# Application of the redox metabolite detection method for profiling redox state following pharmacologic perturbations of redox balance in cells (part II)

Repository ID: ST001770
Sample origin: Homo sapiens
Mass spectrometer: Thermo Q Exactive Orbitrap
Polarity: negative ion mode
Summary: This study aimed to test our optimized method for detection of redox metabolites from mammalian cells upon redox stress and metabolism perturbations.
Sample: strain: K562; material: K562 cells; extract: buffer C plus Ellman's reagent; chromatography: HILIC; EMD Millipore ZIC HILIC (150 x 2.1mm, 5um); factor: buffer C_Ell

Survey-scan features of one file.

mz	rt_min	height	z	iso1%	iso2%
344.060	9.72	2.5e5	-	-	-
101.061	9.72	2.2e5	-	-	-
512.178	9.72	1.9e5	-	-	-
227.202	9.72	1.7e5	-	-	-
449.108	9.72	1.4e5	-	-	-
352.078	9.72	1.3e5	-	-	-
115.040	9.72	1.3e5	-	-	-
229.060	9.72	1.1e5	-	-	-
534.160	9.72	1.1e5	-	-	-
498.148	9.72	9.6e4	-	-	-
242.080	9.72	9.3e4	-	-	-
401.017	9.72	7.9e4	-	-	-
238.016	9.72	6.8e4	-	-	-
401.102	9.72	6.6e4	-	-	-
695.248	9.74	9.9e5	1	21	10
659.234	9.74	3.4e5	1	17	-
351.094	9.74	3.0e5	-	-	-
338.074	9.74	9.5e4	-	-	-
174.049	9.76	9.4e5	-	-	-
174.035	9.76	7.1e5	-	-	-
168.028	9.76	7.0e5	-	-	-
152.060	9.76	5.5e5	-	-	-
337.094	9.76	4.6e5	-	-	-
103.059	9.76	4.1e5	-	-	-
123.993	9.76	3.7e5	-	-	-
185.969	9.76	3.2e5	-	-	-
114.056	9.76	3.0e5	-	-	-
533.139	9.76	2.8e5	-	-	-
357.108	9.76	2.6e5	-	-	-
322.078	9.76	2.6e5	-	-	-
359.095	9.76	2.2e5	-	-	-
229.959	9.76	1.9e5	-	-	-
168.013	9.76	1.3e5	-	-	-
312.086	9.76	1.1e5	-	-	-
314.113	9.76	1.0e5	-	-	-
482.039	9.76	9.1e4	-	-	-
476.166	9.76	8.8e4	-	-	-
278.047	9.76	8.5e4	-	-	-
663.107	9.76	7.9e4	-	-	-
232.083	9.76	7.7e4	-	-	-
